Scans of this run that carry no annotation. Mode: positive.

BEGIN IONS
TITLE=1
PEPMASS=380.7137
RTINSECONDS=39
136.062 136
145.097 45
162.077 262
173.092 45
188.056 156
192.051 191
206.066 120
234.062 178
252.072 999
253.074 41
END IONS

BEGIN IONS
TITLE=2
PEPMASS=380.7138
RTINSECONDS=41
136.061 148
145.097 49
162.077 247
173.092 42
188.056 161
192.051 181
206.067 123
234.062 173
252.072 999
253.075 45
END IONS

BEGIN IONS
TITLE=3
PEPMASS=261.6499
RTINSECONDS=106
84.044 48
84.081 82
93.070 69
103.054 153
110.072 79
120.081 999
121.084 71
130.086 121
147.114 73
183.113 46
END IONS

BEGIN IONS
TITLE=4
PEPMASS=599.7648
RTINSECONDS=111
136.076 999
175.071 175
203.065 74
234.145 96
265.118 95
293.113 123
302.101 89
348.118 140
362.205 91
433.246 97
END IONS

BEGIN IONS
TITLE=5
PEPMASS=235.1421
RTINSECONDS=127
86.096 69
93.045 75
110.071 999
111.073 96
164.119 146
166.060 127
178.133 88
223.155 68
END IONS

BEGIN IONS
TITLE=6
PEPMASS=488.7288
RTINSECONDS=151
120.081 999
121.084 116
175.119 117
177.103 132
255.146 335
272.172 104
276.133 97
288.083 91
343.210 274
458.236 156
END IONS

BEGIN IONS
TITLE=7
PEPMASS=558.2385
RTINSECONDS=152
70.066 92
110.071 215
187.108 999
188.111 123
189.087 155
217.081 239
253.093 186
267.109 106
354.140 76
382.137 112
END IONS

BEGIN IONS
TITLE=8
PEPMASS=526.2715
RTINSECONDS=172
128.107 122
129.103 162
136.076 186
147.112 129
173.129 999
217.082 135
244.166 450
245.077 324
328.115 308
346.125 267
END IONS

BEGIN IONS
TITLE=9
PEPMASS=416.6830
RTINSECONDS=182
119.049 140
120.081 276
129.103 100
130.087 98
136.076 999
147.113 123
159.092 113
217.082 171
245.078 163
278.154 89
END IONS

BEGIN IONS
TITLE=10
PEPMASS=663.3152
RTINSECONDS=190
145.061 175
155.082 106
175.119 235
202.082 156
285.121 135
368.158 158
386.170 202
517.210 106
628.345 999
629.348 362
END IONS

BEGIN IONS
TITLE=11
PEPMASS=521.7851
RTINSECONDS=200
86.098 135
120.081 172
124.087 323
136.076 999
209.103 143
246.137 324
281.126 137
317.192 263
451.233 134
479.228 122
END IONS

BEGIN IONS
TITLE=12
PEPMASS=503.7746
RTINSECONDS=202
70.067 143
86.097 259
120.082 213
129.102 158
136.076 999
155.082 207
212.103 215
229.156 147
294.183 155
391.198 149
END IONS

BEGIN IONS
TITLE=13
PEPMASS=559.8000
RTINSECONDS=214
86.098 429
120.082 455
131.082 581
136.076 354
159.090 390
215.140 999
229.156 291
235.109 311
258.146 300
557.330 841
END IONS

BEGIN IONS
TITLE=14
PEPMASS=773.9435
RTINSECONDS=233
126.021 188
337.252 201
338.255 53
355.262 136
462.266 529
463.269 165
480.277 999
481.280 310
482.278 96
498.288 89
END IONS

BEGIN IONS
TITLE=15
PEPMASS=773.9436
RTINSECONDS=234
126.021 200
337.252 184
338.255 49
355.263 129
462.267 462
463.270 150
480.277 999
481.280 317
482.279 93
498.287 85
END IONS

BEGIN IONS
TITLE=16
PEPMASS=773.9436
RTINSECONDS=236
126.022 267
337.252 198
338.255 49
355.263 142
462.267 490
463.270 153
480.277 999
481.280 315
482.279 93
498.288 103
END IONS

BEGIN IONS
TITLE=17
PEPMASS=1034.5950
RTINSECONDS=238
126.022 94
337.252 67
355.262 62
462.267 322
463.270 94
480.277 999
481.281 307
482.279 94
498.288 151
499.291 49
END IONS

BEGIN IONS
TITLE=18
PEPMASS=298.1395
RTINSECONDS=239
131.087 92
133.100 85
163.968 338
181.978 969
182.976 87
199.990 999
200.990 79
201.985 90
218.000 208
253.191 81
END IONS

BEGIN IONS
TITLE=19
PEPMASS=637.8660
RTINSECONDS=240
86.097 130
136.075 136
171.149 126
199.144 106
199.180 699
200.183 103
227.175 999
228.178 156
326.243 406
344.181 142
END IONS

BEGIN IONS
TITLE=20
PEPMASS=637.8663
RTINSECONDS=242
86.097 207
136.075 170
171.149 129
175.119 120
199.144 116
199.180 740
227.175 999
228.178 146
326.243 359
344.183 144
END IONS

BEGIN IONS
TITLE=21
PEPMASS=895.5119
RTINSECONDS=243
187.108 203
199.180 404
227.175 999
326.243 573
425.313 242
637.865 493
638.366 382
687.359 861
688.361 257
850.420 434
END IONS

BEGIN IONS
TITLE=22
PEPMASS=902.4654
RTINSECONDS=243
155.082 164
226.118 261
286.139 185
357.212 999
358.216 163
371.191 100
470.264 93
648.857 109
649.359 90
902.461 79
END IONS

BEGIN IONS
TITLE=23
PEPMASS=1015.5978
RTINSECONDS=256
337.252 130
462.267 999
463.272 268
464.270 92
480.278 450
481.280 149
482.282 48
498.288 244
499.292 73
516.299 88
END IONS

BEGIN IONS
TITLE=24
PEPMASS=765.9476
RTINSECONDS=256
319.242 66
337.253 239
338.257 73
462.267 999
463.271 287
464.277 181
480.278 296
481.280 79
498.289 95
499.290 43
END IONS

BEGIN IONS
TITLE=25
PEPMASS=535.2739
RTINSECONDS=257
126.022 131
148.004 282
227.142 137
337.253 423
413.267 136
462.268 999
463.272 301
484.248 175
500.214 210
518.225 180
END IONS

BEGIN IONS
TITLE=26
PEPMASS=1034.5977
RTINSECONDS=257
337.253 118
462.268 999
463.271 297
464.270 81
480.279 535
481.282 172
498.289 322
499.293 102
516.300 123
1031.593 85
END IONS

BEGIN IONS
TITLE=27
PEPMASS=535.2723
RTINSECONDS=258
148.004 393
319.242 134
337.252 442
413.265 154
462.268 999
463.270 276
484.249 194
500.216 245
502.263 138
518.226 171
END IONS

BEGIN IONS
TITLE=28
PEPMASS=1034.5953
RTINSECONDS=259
337.253 120
462.268 999
463.272 295
464.270 82
480.279 541
481.282 173
498.289 326
499.293 104
516.300 124
1031.593 80
END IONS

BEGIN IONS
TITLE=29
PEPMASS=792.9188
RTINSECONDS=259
337.253 281
338.255 72
462.268 999
463.270 261
464.270 100
480.279 242
500.215 296
501.218 91
518.224 132
554.244 116
END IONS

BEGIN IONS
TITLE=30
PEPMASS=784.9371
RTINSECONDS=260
337.253 291
462.268 999
463.272 353
480.279 273
498.288 117
502.259 135
520.272 249
521.275 116
538.283 760
539.285 169
END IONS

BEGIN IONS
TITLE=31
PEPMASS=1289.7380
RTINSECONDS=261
462.268 999
463.271 274
480.279 840
481.281 256
498.289 770
499.291 224
516.300 386
1031.592 565
1032.596 324
1033.597 161
END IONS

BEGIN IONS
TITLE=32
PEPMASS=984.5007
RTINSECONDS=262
337.253 155
338.256 43
462.268 999
463.271 300
464.270 68
480.278 359
481.282 109
498.289 164
499.292 47
516.302 50
END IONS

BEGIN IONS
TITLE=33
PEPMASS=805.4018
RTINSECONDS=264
120.081 999
187.108 626
215.103 706
233.165 286
261.160 169
362.171 728
363.175 148
425.214 175
462.269 232
717.321 240
END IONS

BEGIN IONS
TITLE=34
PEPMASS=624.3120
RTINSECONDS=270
477.990 43
540.007 117
622.030 999
END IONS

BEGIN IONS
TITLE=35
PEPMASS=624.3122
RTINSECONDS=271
477.991 47
540.007 114
558.019 41
622.031 999
END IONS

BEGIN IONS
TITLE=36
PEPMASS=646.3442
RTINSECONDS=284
70.067 60
86.096 61
120.081 67
215.140 999
216.141 93
227.178 62
258.109 69
260.107 124
460.187 81
536.217 123
END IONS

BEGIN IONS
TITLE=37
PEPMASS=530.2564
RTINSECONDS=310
123.057 92
145.058 132
197.081 596
308.169 98
395.296 449
413.306 832
414.309 250
445.227 101
463.238 999
464.242 195
END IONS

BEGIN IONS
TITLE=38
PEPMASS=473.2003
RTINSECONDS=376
299.259 85
306.281 244
337.276 999
369.142 74
387.154 120
405.166 501
406.168 117
423.176 363
424.178 54
473.201 173
END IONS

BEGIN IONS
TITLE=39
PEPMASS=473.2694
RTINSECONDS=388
195.005 131
228.979 147
308.948 229
313.276 549
314.282 100
364.973 147
433.235 999
434.238 128
449.201 379
467.212 234
END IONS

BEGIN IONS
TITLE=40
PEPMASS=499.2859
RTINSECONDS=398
120.965 103
195.003 92
228.977 105
308.947 86
339.292 553
441.239 111
459.251 999
460.257 168
475.217 921
476.220 220
END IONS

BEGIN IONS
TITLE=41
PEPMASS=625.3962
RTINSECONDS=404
477.993 54
540.010 121
558.020 49
622.033 999
623.036 264
625.397 332
END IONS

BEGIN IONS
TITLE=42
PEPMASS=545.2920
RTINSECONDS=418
208.000 135
341.308 999
342.310 236
443.257 151
461.266 466
477.232 682
478.236 141
495.241 374
496.246 152
534.254 174
END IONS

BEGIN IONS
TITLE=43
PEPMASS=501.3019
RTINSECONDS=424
228.980 106
308.945 191
341.308 574
342.311 92
364.973 114
443.256 136
461.267 999
462.273 177
477.231 400
495.243 253
END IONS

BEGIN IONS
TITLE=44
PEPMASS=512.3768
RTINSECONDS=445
149.013 156
193.118 148
223.050 234
230.137 553
293.181 144
311.192 647
312.195 147
329.203 525
348.245 999
348.747 534
END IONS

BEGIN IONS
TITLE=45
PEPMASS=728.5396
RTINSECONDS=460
197.120 61
206.125 59
243.144 53
337.207 82
374.260 846
374.762 440
375.263 129
377.269 999
378.272 157
END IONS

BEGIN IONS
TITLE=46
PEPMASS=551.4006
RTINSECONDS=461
131.003 145
149.013 211
197.122 322
206.125 258
243.145 136
319.197 174
337.208 799
338.210 166
374.260 999
374.762 486
END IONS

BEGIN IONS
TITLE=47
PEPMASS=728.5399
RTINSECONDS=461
337.207 42
374.261 350
374.762 187
375.263 54
377.269 999
378.273 161
END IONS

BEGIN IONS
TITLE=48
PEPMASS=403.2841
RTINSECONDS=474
120.080 181
121.084 19
130.065 21
166.086 49
240.270 30
252.271 20
298.260 57
311.193 19
329.198 14
403.284 999
END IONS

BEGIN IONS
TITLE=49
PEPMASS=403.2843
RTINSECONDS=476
95.086 72
116.053 148
120.080 70
131.088 88
240.269 348
264.268 75
281.235 77
298.262 999
299.269 150
401.285 145
END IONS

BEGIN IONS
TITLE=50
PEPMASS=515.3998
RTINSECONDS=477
112.029 144
223.050 282
231.144 512
240.148 111
313.207 175
331.218 414
350.260 999
350.761 435
351.262 132
387.245 240
END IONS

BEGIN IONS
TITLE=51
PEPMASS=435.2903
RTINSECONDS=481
113.001 735
133.033 91
150.059 136
169.027 999
END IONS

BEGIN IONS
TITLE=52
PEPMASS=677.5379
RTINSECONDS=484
321.243 206
322.244 41
325.214 52
337.207 74
339.223 56
379.284 999
380.287 232
381.290 41
393.264 47
END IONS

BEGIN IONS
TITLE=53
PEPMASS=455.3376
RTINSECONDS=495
113.000 75
120.080 36
169.025 80
341.306 145
342.311 30
453.323 81
455.337 999
END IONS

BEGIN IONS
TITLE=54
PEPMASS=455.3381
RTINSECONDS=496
109.103 11
113.000 27
120.081 104
121.084 13
166.087 39
169.028 24
289.254 12
341.309 37
453.319 13
455.337 999
END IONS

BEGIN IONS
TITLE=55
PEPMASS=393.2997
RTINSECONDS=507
130.999 47
143.000 55
148.962 61
173.013 61
174.990 295
177.006 71
189.007 166
191.020 88
349.191 75
393.299 999
END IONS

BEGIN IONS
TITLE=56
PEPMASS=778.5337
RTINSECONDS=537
126.022 999
161.134 122
319.245 100
337.253 422
338.257 140
355.265 378
462.270 718
463.275 160
480.280 847
481.283 280
END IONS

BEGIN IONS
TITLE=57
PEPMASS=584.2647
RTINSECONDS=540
286.131 195
287.135 45
297.124 87
299.140 999
300.143 190
584.263 60
END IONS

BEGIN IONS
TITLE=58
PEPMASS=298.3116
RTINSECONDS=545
81.071 59
95.086 92
211.122 57
212.131 68
225.102 107
239.117 106
240.125 84
255.117 62
271.139 101
298.312 999
END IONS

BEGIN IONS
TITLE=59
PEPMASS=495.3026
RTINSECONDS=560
494.568 55
495.302 999
END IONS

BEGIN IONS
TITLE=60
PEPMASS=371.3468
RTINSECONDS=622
87.063 52
368.382 47
369.392 135
371.345 999
END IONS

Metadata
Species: Mus musculus
Mass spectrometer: impact
Study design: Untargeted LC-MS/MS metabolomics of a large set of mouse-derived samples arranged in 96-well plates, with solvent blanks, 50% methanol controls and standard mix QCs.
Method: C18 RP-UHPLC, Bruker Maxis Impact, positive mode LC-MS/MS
